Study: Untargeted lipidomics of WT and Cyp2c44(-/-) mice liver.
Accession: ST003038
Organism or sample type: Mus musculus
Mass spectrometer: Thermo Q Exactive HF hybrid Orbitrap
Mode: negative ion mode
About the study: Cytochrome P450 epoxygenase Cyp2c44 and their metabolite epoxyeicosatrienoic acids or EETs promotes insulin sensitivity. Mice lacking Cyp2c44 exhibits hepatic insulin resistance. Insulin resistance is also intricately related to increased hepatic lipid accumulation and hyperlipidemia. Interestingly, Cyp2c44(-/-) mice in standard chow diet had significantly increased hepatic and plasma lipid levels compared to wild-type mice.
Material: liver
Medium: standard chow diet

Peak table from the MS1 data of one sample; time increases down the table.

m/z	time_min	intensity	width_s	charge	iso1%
555.3536	4.22	1.4e5	35	-	-
648.2925	4.22	1.3e5	5	-	-
261.0981	4.22	9.7e4	99	-	-
582.2833	4.22	9.3e4	6	-	-
632.3178	4.24	9.6e5	6	1	35
504.3097	4.24	9.3e5	6	1	25
554.3021	4.24	6.7e5	6	1	24
969.5960	4.24	2.9e5	6	-	-
816.5774	4.24	2.0e5	6	1	44
862.5617	4.24	1.9e5	7	-	-
678.3101	4.24	1.9e5	5	-	-
838.5605	4.24	1.6e5	5	-	-
864.5745	4.24	1.3e5	5	-	-
498.3521	4.24	9.4e4	42	-	-
1563.9468	4.26	2.7e5	5	-	-
293.1794	4.26	2.1e5	7	-	-
440.3102	4.26	9.3e4	10	-	-
250.1449	4.28	7.0e5	7	1	17
524.0490	4.28	3.5e5	5	-	-
1545.9019	4.28	1.7e5	5	-	-
624.2022	4.28	1.6e5	6	-	-
453.3023	4.28	1.4e5	5	-	-
583.3855	4.28	1.2e5	74	-	-
509.3487	4.28	1.1e5	36	-	-
1001.5647	4.30	7.4e5	6	1	60
492.3342	4.30	4.6e5	7	1	35
303.2335	4.30	4.2e5	13	1	32
431.1925	4.30	1.2e5	84	-	-
315.1094	4.30	1.2e5	81	-	-
413.2913	4.30	1.2e5	22	-	-
501.3415	4.30	1.1e5	10	-	-
447.2243	4.30	1.0e5	77	-	-
359.1357	4.30	1.0e5	79	-	-
231.1241	4.30	9.2e4	189	-	-
321.2441	4.32	1.1e6	7	1	21
592.2656	4.32	5.3e5	7	-	-
568.2654	4.32	3.9e5	8	1	31
497.3490	4.32	2.7e5	32	-	-
662.9509	4.32	2.5e5	6	-	-
385.2967	4.32	2.5e5	15	-	-
